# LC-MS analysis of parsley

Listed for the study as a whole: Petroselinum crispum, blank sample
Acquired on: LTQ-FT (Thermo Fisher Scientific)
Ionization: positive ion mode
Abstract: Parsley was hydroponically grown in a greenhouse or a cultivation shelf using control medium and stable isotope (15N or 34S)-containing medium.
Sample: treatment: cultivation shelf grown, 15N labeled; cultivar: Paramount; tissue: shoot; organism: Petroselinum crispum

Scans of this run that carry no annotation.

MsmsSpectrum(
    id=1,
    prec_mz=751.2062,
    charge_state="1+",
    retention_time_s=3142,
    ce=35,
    peaks=[(665.245, 4), (519.150, 100), (503.336, 9), (475.092, 4), (463.283, 2), (433.176, 8), (301.095, 8), (271.170, 91), (233.114, 6)]
)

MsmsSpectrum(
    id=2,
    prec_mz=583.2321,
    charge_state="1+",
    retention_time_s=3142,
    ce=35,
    peaks=[(565.257, 100), (564.397, 16), (547.286, 12), (546.495, 3), (519.444, 3), (499.165, 6), (481.337, 13), (480.571, 3), (463.275, 3), (461.186, 30), (443.068, 68), (359.140, 83), (358.393, 10), (313.164, 7), (253.092, 14), (169.137, 4)]
)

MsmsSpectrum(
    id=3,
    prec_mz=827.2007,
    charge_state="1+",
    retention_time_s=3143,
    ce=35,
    peaks=[(651.247, 3), (579.248, 5), (519.162, 100), (475.360, 3), (433.157, 8), (313.221, 2), (291.095, 6), (271.126, 58)]
)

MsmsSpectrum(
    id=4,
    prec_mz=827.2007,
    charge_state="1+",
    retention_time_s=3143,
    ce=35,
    peaks=[(809.158, 3), (741.119, 3), (703.024, 2), (651.157, 3), (579.210, 5), (561.131, 2), (557.236, 2), (520.156, 6), (519.184, 100), (475.228, 2), (433.147, 7), (291.155, 5), (271.078, 56)]
)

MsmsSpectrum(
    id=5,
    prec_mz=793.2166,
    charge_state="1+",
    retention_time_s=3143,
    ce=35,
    peaks=[(707.249, 3), (545.276, 5), (519.157, 100), (475.133, 4), (433.169, 10), (271.079, 82)]
)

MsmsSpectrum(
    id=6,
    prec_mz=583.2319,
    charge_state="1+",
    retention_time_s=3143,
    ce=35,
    peaks=[(565.233, 100), (564.480, 17), (547.139, 14), (519.415, 3), (499.299, 7), (481.247, 14), (480.377, 3), (463.234, 3), (461.353, 25), (460.664, 7), (443.157, 52), (442.479, 8), (359.146, 86), (358.387, 8), (331.167, 2), (313.159, 8), (253.223, 11), (169.066, 4)]
)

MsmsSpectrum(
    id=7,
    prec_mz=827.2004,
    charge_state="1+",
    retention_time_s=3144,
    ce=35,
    peaks=[(741.140, 2), (703.086, 2), (651.244, 4), (579.213, 6), (519.185, 100), (475.247, 2), (433.131, 8), (291.159, 6), (271.080, 61)]
)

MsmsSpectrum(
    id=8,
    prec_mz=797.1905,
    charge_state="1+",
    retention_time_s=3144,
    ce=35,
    peaks=[(651.227, 4), (549.199, 6), (519.148, 100), (501.246, 2), (433.122, 5), (271.083, 57), (261.147, 4)]
)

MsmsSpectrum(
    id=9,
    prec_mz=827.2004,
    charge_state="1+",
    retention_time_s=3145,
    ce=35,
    peaks=[(809.188, 3), (741.050, 2), (651.223, 4), (579.183, 6), (561.213, 2), (520.173, 8), (519.138, 100), (475.226, 2), (433.101, 6), (313.252, 2), (291.071, 4), (272.066, 3), (271.083, 54)]
)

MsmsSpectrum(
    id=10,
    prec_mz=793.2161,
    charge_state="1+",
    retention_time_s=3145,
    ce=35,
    peaks=[(707.305, 4), (545.221, 7), (519.239, 100), (475.195, 4), (433.126, 11), (271.040, 78)]
)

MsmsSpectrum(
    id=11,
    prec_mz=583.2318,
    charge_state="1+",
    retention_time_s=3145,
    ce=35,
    peaks=[(565.330, 100), (564.323, 13), (547.372, 12), (546.543, 3), (519.468, 3), (499.184, 5), (481.199, 16), (463.153, 3), (461.319, 28), (443.163, 56), (442.090, 5), (359.140, 82), (358.431, 7), (313.237, 8), (253.113, 14), (169.033, 3)]
)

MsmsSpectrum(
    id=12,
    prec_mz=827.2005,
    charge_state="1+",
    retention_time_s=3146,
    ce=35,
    peaks=[(741.063, 2), (651.366, 4), (579.200, 5), (519.188, 100), (475.106, 3), (433.142, 7), (291.192, 5), (271.088, 60)]
)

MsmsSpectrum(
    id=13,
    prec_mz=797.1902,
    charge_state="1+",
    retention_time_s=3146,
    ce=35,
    peaks=[(711.147, 3), (651.252, 4), (549.227, 5), (519.176, 100), (475.205, 3), (433.140, 6), (403.197, 2), (271.095, 55), (261.168, 4)]
)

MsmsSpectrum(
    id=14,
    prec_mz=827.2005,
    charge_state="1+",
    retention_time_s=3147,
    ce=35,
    peaks=[(809.278, 3), (741.150, 3), (651.170, 4), (579.209, 5), (557.277, 3), (520.233, 6), (519.156, 100), (475.182, 3), (433.161, 6), (313.163, 2), (291.127, 4), (271.078, 53)]
)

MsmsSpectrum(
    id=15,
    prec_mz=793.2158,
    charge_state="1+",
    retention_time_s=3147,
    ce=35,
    peaks=[(775.369, 3), (707.166, 3), (545.210, 6), (519.165, 100), (475.258, 2), (433.130, 10), (271.166, 77)]
)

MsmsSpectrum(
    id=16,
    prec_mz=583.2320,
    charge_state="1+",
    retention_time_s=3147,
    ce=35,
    peaks=[(565.308, 100), (564.530, 19), (547.145, 13), (519.385, 3), (499.271, 4), (481.296, 15), (480.537, 3), (463.222, 3), (461.170, 36), (443.162, 65), (442.425, 7), (360.135, 2), (359.145, 93), (313.226, 7), (291.280, 2), (253.235, 12), (169.099, 3)]
)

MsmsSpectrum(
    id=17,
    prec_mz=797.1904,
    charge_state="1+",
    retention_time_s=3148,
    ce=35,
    peaks=[(711.188, 3), (651.312, 4), (549.188, 6), (519.183, 100), (475.239, 3), (433.138, 7), (403.178, 2), (271.121, 57), (261.112, 3)]
)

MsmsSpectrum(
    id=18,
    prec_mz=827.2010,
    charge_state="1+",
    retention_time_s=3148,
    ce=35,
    peaks=[(741.131, 3), (651.259, 4), (579.301, 6), (519.151, 100), (501.175, 2), (475.224, 3), (433.140, 7), (291.085, 5), (271.076, 64)]
)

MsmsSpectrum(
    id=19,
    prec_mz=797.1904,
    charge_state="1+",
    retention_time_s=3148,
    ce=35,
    peaks=[(711.060, 2), (651.257, 4), (549.186, 6), (520.180, 7), (519.151, 100), (475.265, 2), (433.138, 7), (272.121, 2), (271.092, 52), (261.159, 3)]
)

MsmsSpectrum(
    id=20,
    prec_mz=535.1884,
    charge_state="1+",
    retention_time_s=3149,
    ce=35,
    peaks=[(526.042, 4), (517.255, 54), (516.573, 10), (503.190, 2), (491.332, 3), (475.141, 2), (405.210, 100), (327.089, 7), (287.087, 5), (271.189, 2), (263.160, 21)]
)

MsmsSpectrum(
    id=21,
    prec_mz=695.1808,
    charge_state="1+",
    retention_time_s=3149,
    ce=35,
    peaks=[(563.247, 54), (447.205, 5), (315.149, 100), (299.083, 8)]
)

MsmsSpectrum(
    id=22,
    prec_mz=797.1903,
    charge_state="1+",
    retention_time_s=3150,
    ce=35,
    peaks=[(711.076, 3), (651.213, 4), (549.252, 7), (519.202, 100), (475.230, 3), (433.181, 7), (403.139, 2), (271.061, 57), (261.131, 4)]
)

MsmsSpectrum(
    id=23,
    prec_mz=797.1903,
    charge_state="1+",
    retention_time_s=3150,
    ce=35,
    peaks=[(779.214, 2), (651.175, 3), (549.188, 6), (520.161, 16), (519.149, 100), (501.296, 2), (475.184, 3), (433.107, 5), (272.167, 5), (271.100, 53), (261.038, 3)]
)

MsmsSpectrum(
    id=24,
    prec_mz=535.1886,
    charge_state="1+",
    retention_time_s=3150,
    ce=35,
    peaks=[(525.644, 3), (517.262, 59), (516.294, 7), (498.964, 4), (491.467, 7), (405.180, 100), (327.191, 5), (287.068, 8), (263.223, 23)]
)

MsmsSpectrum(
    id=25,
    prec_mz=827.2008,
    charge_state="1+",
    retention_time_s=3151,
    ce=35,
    peaks=[(794.233, 4), (741.103, 3), (651.348, 4), (579.313, 8), (557.238, 2), (519.200, 100), (475.149, 3), (433.169, 8), (313.249, 2), (291.141, 5), (271.174, 60)]
)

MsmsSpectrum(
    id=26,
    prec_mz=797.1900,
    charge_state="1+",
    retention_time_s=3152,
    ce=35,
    peaks=[(711.242, 3), (651.300, 4), (549.242, 5), (519.163, 100), (475.253, 2), (433.174, 6), (271.130, 54), (261.013, 4)]
)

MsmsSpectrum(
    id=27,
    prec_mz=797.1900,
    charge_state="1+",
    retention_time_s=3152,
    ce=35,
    peaks=[(711.103, 3), (651.202, 4), (549.219, 6), (520.221, 7), (519.166, 100), (475.279, 3), (433.213, 5), (272.196, 2), (271.106, 49), (261.176, 3)]
)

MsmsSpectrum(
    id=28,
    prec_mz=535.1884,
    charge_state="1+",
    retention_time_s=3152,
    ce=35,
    peaks=[(517.381, 40), (516.754, 14), (503.242, 3), (491.151, 4), (420.928, 2), (405.165, 100), (327.207, 7), (287.203, 6), (263.229, 24)]
)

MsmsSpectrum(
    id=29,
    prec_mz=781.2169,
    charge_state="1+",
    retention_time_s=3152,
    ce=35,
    peaks=[(763.347, 4), (695.217, 5), (549.172, 100), (533.216, 6), (505.168, 3), (463.074, 10), (301.124, 77), (286.146, 8), (258.110, 5)]
)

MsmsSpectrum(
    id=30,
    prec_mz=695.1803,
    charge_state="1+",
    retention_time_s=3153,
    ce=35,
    peaks=[(677.381, 4), (676.247, 2), (563.129, 53), (519.209, 3), (475.328, 3), (447.288, 5), (433.094, 3), (315.143, 100), (299.120, 7)]
)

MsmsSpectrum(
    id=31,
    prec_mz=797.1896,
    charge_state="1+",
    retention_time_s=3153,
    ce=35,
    peaks=[(711.126, 2), (651.131, 4), (549.269, 5), (519.177, 100), (475.255, 2), (433.236, 6), (271.090, 53), (261.169, 3)]
)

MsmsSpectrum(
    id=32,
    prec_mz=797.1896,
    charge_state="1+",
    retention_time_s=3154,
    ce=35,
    peaks=[(651.149, 4), (549.173, 6), (520.183, 17), (519.159, 100), (475.207, 3), (433.175, 6), (272.148, 5), (271.081, 51), (261.111, 3)]
)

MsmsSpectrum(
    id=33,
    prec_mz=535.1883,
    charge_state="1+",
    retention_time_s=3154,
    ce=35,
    peaks=[(526.270, 4), (517.342, 52), (516.682, 11), (491.215, 4), (405.178, 100), (327.324, 5), (287.099, 4), (263.177, 20)]
)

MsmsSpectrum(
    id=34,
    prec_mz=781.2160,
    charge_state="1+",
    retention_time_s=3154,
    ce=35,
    peaks=[(763.387, 4), (695.093, 2), (549.240, 100), (533.152, 5), (531.154, 2), (505.163, 5), (463.133, 7), (301.098, 76), (286.108, 8), (258.040, 3)]
)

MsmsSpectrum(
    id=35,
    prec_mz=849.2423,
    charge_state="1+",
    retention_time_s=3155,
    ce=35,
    peaks=[(831.273, 56), (813.277, 4), (787.270, 15), (763.105, 3), (601.221, 2), (583.268, 9), (565.271, 8), (519.160, 100), (433.203, 5), (271.150, 51)]
)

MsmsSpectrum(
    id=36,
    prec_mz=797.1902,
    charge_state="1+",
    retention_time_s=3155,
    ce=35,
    peaks=[(651.280, 5), (549.249, 5), (519.152, 100), (475.269, 3), (433.077, 7), (403.134, 2), (271.077, 62), (261.143, 3)]
)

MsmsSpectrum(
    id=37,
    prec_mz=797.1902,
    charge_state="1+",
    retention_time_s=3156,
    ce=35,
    peaks=[(779.214, 2), (711.191, 2), (651.241, 3), (549.233, 7), (520.201, 21), (519.180, 100), (475.236, 3), (433.123, 5), (272.201, 8), (271.117, 54), (261.212, 4)]
)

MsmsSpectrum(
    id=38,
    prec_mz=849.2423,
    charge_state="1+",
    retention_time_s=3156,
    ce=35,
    peaks=[(831.207, 48), (813.439, 7), (787.303, 17), (601.327, 3), (583.216, 9), (565.268, 5), (519.164, 100), (433.229, 7), (271.022, 51)]
)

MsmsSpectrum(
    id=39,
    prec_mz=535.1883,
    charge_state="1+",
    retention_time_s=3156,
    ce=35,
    peaks=[(520.065, 2), (517.234, 66), (516.508, 12), (499.179, 7), (491.449, 2), (490.453, 4), (487.038, 2), (449.229, 2), (435.162, 2), (405.137, 100), (397.310, 3), (387.211, 2), (385.258, 4), (327.197, 12), (287.215, 6), (271.013, 3), (263.163, 21)]
)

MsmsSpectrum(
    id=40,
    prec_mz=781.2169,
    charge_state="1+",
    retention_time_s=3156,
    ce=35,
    peaks=[(763.372, 5), (695.189, 5), (549.182, 100), (533.251, 5), (505.218, 4), (463.142, 8), (301.130, 76), (286.122, 9), (258.151, 4)]
)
